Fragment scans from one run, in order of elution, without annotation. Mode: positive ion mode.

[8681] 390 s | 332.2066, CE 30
63.124 = 90%, 63.308 = 86%, 69.676 = 81%, 74.949 = 99%, 122.352 = 88%, 192.765 = 100%, 307.338 = 89%, 307.908 = 100%

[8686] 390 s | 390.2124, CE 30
53.574 = 17%, 75.215 = 17%, 87.817 = 15%, 100.790 = 16%, 105.919 = 19%, 149.023 = 100%, 153.706 = 15%, 199.681 = 17%, 312.539 = 16%

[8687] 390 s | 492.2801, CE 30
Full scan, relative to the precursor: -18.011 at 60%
52.582 = 100%, 55.513 = 84%, 68.842 = 85%, 84.742 = 88%, 116.924 = 99%, 261.083 = 90%, 401.228 = 85%

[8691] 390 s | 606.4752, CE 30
125.913 = 97%, 132.594 = 88%, 158.621 = 100%, 272.365 = 91%, 303.602 = 90%, 352.253 = 91%, 385.111 = 84%

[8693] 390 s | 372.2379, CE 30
52.293 = 79%, 95.170 = 100%, 133.741 = 91%

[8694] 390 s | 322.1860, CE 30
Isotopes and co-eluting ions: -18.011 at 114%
73.318 = 98%, 130.370 = 89%, 132.387 = 85%, 142.050 = 100%

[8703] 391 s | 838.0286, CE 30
125.000 = 4%, 146.981 = 6%, 184.073 = 100%, 185.076 = 2%, 524.314 = 8%, 525.316 = 2%, 654.457 = 1%, 665.454 = 10%, 666.451 = 4%, 789.450 = 2%

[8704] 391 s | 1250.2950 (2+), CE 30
184.073 = 100%, 185.078 = 3%, 198.089 = 2%, 394.385 = 2%, 524.314 = 23%, 525.318 = 5%, 548.293 = 2%, 665.454 = 36%, 666.456 = 13%, 789.449 = 13%, 790.440 = 5%, 826.544 = 11%, 827.540 = 5%, 848.515 = 19%, 849.522 = 10%, 1150.724 = 3%, 1151.710 = 2%, 1223.747 = 2%

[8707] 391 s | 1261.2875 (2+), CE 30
210.500 = 5%, 364.782 = 6%, 665.454 = 100%, 666.458 = 19%, 761.841 = 6%, 789.443 = 32%, 790.444 = 13%, 848.516 = 37%, 849.526 = 15%, 1525.584 = 7%, 1962.733 = 8%, 2516.145 = 7%

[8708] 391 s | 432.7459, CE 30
57.583 = 37%, 65.650 = 32%, 83.356 = 32%, 145.570 = 30%, 146.364 = 33%, 148.147 = 35%, 156.703 = 32%, 158.298 = 33%, 192.758 = 35%, 341.178 = 100%, 430.647 = 39%

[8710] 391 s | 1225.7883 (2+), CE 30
184.072 = 100%, 236.809 = 17%, 528.750 = 20%, 2229.242 = 21%

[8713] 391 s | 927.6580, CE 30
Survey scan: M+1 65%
106.221 = 37%, 148.169 = 38%, 183.744 = 41%, 184.074 = 100%, 431.947 = 40%

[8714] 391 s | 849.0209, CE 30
91.054 = 3%, 93.070 = 2%, 95.085 = 2%, 105.069 = 2%, 117.070 = 2%, 119.085 = 2%, 131.085 = 3%, 145.101 = 2%, 146.982 = 63%, 184.073 = 5%, 359.258 = 3%, 487.222 = 6%, 643.474 = 5%, 644.478 = 2%, 665.454 = 100%, 666.457 = 54%, 789.446 = 16%, 790.449 = 8%

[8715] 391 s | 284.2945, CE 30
54.585 = 50%, 61.835 = 56%, 97.587 = 57%, 134.018 = 49%, 167.196 = 71%, 170.694 = 54%, 198.713 = 52%, 284.295 = 100%

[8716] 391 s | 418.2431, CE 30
65.359 = 86%, 136.588 = 100%, 145.379 = 93%, 201.077 = 91%

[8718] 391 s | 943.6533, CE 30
125.000 = 4%, 158.948 = 2%, 176.168 = 2%, 184.052 = 5%, 184.073 = 100%, 300.015 = 8%, 301.014 = 7%, 302.010 = 3%, 492.736 = 2%, 493.106 = 2%, 524.313 = 10%, 525.309 = 3%, 826.542 = 3%

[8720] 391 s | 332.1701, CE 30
85.859 = 88%, 193.558 = 100%, 224.494 = 88%, 238.843 = 86%, 310.005 = 87%

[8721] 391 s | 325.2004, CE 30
111.982 = 100%, 137.954 = 83%, 169.085 = 94%

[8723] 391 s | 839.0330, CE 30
104.107 = 2%, 124.999 = 3%, 146.981 = 1%, 184.073 = 100%, 185.077 = 5%, 524.312 = 2%, 525.311 = 1%, 665.453 = 2%, 666.452 = 2%, 667.462 = 1%, 790.443 = 1%

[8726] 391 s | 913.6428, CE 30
115.447 = 37%, 184.074 = 100%, 338.639 = 33%, 372.483 = 32%

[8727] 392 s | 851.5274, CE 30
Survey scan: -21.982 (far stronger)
97.938 = 9%, 146.982 = 49%, 147.986 = 10%, 165.957 = 8%, 184.073 = 100%, 195.947 = 9%, 257.765 = 9%, 358.961 = 8%, 666.463 = 18%, 667.459 = 49%, 668.463 = 69%, 792.460 = 19%, 851.537 = 11%

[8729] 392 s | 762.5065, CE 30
125.860 = 14%, 184.073 = 100%, 204.339 = 14%

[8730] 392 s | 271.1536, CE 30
91.948 = 98%, 94.426 = 97%, 99.045 = 98%, 99.329 = 97%, 113.265 = 99%, 206.784 = 100%

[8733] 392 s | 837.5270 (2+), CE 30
184.073 = 100%, 185.076 = 4%, 209.537 = 2%, 296.164 = 1%, 487.993 = 2%, 524.315 = 16%, 525.317 = 3%, 654.457 = 4%, 665.453 = 24%, 666.457 = 6%, 789.442 = 9%, 790.450 = 3%, 826.537 = 3%, 837.539 = 3%, 848.514 = 9%, 849.523 = 4%, 852.526 = 2%

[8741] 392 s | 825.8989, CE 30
125.000 = 2%, 184.073 = 100%

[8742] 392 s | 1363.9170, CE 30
147.787 = 14%, 184.073 = 100%, 255.901 = 13%, 262.658 = 14%, 954.561 = 14%

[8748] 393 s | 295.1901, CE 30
51.646 = 95%, 70.138 = 87%, 70.207 = 99%, 89.702 = 82%, 91.388 = 82%, 94.546 = 100%, 116.887 = 90%

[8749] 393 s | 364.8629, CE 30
75.282 = 74%, 95.085 = 100%, 108.581 = 73%, 142.734 = 69%, 143.647 = 74%, 149.476 = 80%

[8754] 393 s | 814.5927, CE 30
86.096 = 3%, 125.000 = 2%, 184.073 = 100%, 185.077 = 1%

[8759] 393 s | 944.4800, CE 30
105.011 = 3%, 113.016 = 3%, 125.000 = 5%, 184.073 = 100%, 185.076 = 4%, 301.016 = 4%, 302.010 = 9%, 524.311 = 7%, 525.317 = 4%

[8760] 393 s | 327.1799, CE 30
57.846 = 86%, 58.098 = 92%, 93.452 = 96%, 202.014 = 100%

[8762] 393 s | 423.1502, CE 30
57.623 = 88%, 107.651 = 86%, 180.553 = 83%, 261.754 = 96%, 282.500 = 100%

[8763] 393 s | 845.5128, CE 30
123.131 = 9%, 181.027 = 10%, 184.074 = 37%, 341.178 = 27%, 472.201 = 9%, 474.680 = 10%, 524.315 = 100%, 525.318 = 29%, 686.258 = 11%, 692.990 = 10%

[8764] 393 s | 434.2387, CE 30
66.022 = 92%, 100.050 = 91%, 175.806 = 83%, 358.246 = 100%, 369.251 = 85%, 389.692 = 94%

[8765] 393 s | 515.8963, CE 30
130.253 = 93%, 146.482 = 93%, 150.101 = 100%, 460.616 = 87%

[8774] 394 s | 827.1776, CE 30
125.000 = 2%, 184.073 = 100%, 185.077 = 4%

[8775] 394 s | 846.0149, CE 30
182.128 = 9%, 184.073 = 86%, 290.882 = 10%, 341.181 = 29%, 524.317 = 100%, 525.324 = 15%, 611.654 = 9%, 646.615 = 12%, 686.246 = 12%

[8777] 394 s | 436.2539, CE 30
70.036 = 71%, 86.549 = 75%, 114.735 = 100%, 181.727 = 66%, 345.861 = 86%, 409.230 = 73%

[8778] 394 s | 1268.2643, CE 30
143.850 = 7%, 184.073 = 75%, 198.088 = 7%, 205.169 = 6%, 360.150 = 8%, 362.732 = 7%, 363.986 = 17%, 524.314 = 100%, 525.316 = 25%, 616.717 = 7%, 1185.713 = 9%

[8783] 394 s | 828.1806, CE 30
125.000 = 2%, 184.073 = 100%, 185.077 = 15%, 186.078 = 2%

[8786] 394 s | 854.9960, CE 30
124.999 = 6%, 157.861 = 5%, 181.028 = 6%, 184.073 = 100%, 185.077 = 7%, 204.996 = 5%, 524.314 = 48%, 525.319 = 11%, 602.463 = 5%

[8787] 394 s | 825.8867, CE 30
125.000 = 2%, 184.073 = 100%

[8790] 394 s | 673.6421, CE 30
84.540 = 88%, 127.644 = 95%, 217.089 = 87%, 220.617 = 82%, 262.767 = 100%, 305.660 = 93%

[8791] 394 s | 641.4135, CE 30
79.114 = 100%, 87.975 = 98%, 125.024 = 96%, 369.259 = 98%

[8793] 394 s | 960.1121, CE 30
166.158 = 36%, 184.074 = 100%, 184.170 = 44%, 226.159 = 32%, 310.875 = 38%, 942.123 = 48%

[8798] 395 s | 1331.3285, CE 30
143.607 = 89%, 364.443 = 85%, 954.738 = 87%, 979.356 = 100%

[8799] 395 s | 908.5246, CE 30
138.458 = 56%, 193.328 = 57%, 203.588 = 49%, 524.317 = 100%

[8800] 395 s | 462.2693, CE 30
61.690 = 92%, 71.663 = 94%, 131.924 = 100%

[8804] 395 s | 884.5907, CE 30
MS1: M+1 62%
125.000 = 1%, 184.073 = 100%, 185.078 = 1%, 190.793 = 1%, 263.247 = 1%, 422.013 = 1%, 458.711 = 1%, 826.546 = 3%

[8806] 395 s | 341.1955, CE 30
100.941 = 84%, 133.706 = 100%, 200.611 = 96%

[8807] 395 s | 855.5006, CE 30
104.107 = 11%, 181.025 = 13%, 184.073 = 100%, 524.315 = 75%, 525.313 = 13%

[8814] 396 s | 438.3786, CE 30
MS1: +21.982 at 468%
75.430 = 88%, 77.239 = 83%, 86.829 = 94%, 151.123 = 80%, 429.806 = 100%

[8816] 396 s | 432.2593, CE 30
56.067 = 45%, 57.009 = 44%, 192.829 = 44%, 341.176 = 100%

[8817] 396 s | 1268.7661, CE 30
183.810 = 13%, 184.073 = 97%, 524.315 = 100%, 525.319 = 44%, 566.296 = 12%, 647.554 = 12%, 802.048 = 10%, 1260.314 = 12%

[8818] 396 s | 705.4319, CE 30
80.693 = 100%, 149.423 = 84%, 449.021 = 91%, 686.371 = 94%

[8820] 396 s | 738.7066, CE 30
86.096 = 3%, 125.000 = 1%, 184.073 = 100%, 185.077 = 3%

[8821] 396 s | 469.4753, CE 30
65.674 = 100%, 115.942 = 93%, 213.243 = 99%

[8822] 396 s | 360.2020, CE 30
62.895 = 87%, 79.992 = 97%, 109.052 = 90%, 280.802 = 100%

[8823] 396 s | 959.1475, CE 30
147.186 = 13%, 165.058 = 13%, 184.073 = 100%, 196.214 = 14%, 427.098 = 15%, 529.880 = 15%, 849.061 = 15%

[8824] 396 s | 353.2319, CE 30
55.587 = 100%, 60.583 = 100%, 119.323 = 74%, 126.097 = 83%, 215.682 = 85%, 252.796 = 86%

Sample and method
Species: Caenorhabditis elegans
Instrument: Thermo Orbitrap ID-X Tribrid
Study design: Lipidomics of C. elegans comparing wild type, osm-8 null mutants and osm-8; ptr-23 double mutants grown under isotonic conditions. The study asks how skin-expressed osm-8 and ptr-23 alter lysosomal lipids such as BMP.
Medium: NGM plates with OP50, 51 mM NaCl
Time: day 1 adult
Material: whole worms (day 1 adults)
Method: positive mode lipidomics, C18
Genotype: wild type
Dataset: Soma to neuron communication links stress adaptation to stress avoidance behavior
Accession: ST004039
